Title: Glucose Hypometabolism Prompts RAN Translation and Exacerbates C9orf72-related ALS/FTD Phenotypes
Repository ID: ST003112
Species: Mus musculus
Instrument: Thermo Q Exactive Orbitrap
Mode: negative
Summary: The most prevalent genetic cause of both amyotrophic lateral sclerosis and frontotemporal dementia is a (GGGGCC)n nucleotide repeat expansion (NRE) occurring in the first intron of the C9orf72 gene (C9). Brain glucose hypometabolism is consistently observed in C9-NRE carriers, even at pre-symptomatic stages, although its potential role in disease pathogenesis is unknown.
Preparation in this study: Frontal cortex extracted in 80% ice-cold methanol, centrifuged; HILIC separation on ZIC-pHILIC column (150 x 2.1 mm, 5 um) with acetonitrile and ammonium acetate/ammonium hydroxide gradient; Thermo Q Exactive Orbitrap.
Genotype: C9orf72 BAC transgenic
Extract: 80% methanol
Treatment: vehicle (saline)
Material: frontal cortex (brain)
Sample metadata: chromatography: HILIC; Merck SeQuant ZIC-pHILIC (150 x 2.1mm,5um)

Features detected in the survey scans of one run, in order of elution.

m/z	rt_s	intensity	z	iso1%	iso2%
403.008	849	3.4e4	-	-	-
485.034	849	2.5e4	-	-	-
415.075	849	2.3e4	-	-	-
119.031	849	2.1e4	-	-	-
332.030	850	1.5e5	2	23	-
175.998	850	1.3e5	-	-	-
386.095	850	7.4e4	2	42	-
773.197	850	6.6e4	1	34	-
657.095	850	5.5e4	-	-	-
112.023	850	2.1e4	-	-	-
687.050	850	2.1e4	-	-	-
156.912	852	5.5e4	-	-	-
303.224	852	3.9e4	-	-	-
158.910	852	3.2e4	-	-	-
112.015	852	3.0e4	-	-	-
130.039	852	2.8e4	-	-	-
412.551	852	2.7e4	-	-	-
472.963	852	2.6e4	-	-	-
318.094	852	2.4e4	-	-	-
180.030	852	2.3e4	-	-	-
480.022	852	2.0e4	-	-	-
374.986	853	9.2e4	-	-	-
89.027	853	3.4e4	-	-	-
450.981	853	2.9e4	-	-	-
243.062	853	2.7e4	-	-	-
294.029	853	2.2e4	-	-	-
329.028	854	3.5e4	-	-	-
198.004	854	2.4e4	-	-	-
555.025	854	2.3e4	-	-	-
154.026	854	2.1e4	-	-	-
159.114	855	1.2e5	-	-	-
593.158	855	6.1e4	1	29	-
113.036	857	4.6e4	-	-	-
119.030	857	3.6e4	-	-	-
202.072	857	2.5e4	-	-	-
234.913	858	1.2e5	-	-	-
348.912	858	4.7e4	-	-	-
387.045	858	4.5e4	-	-	-
125.900	858	4.3e4	-	-	-
252.924	859	2.5e5	-	-	-
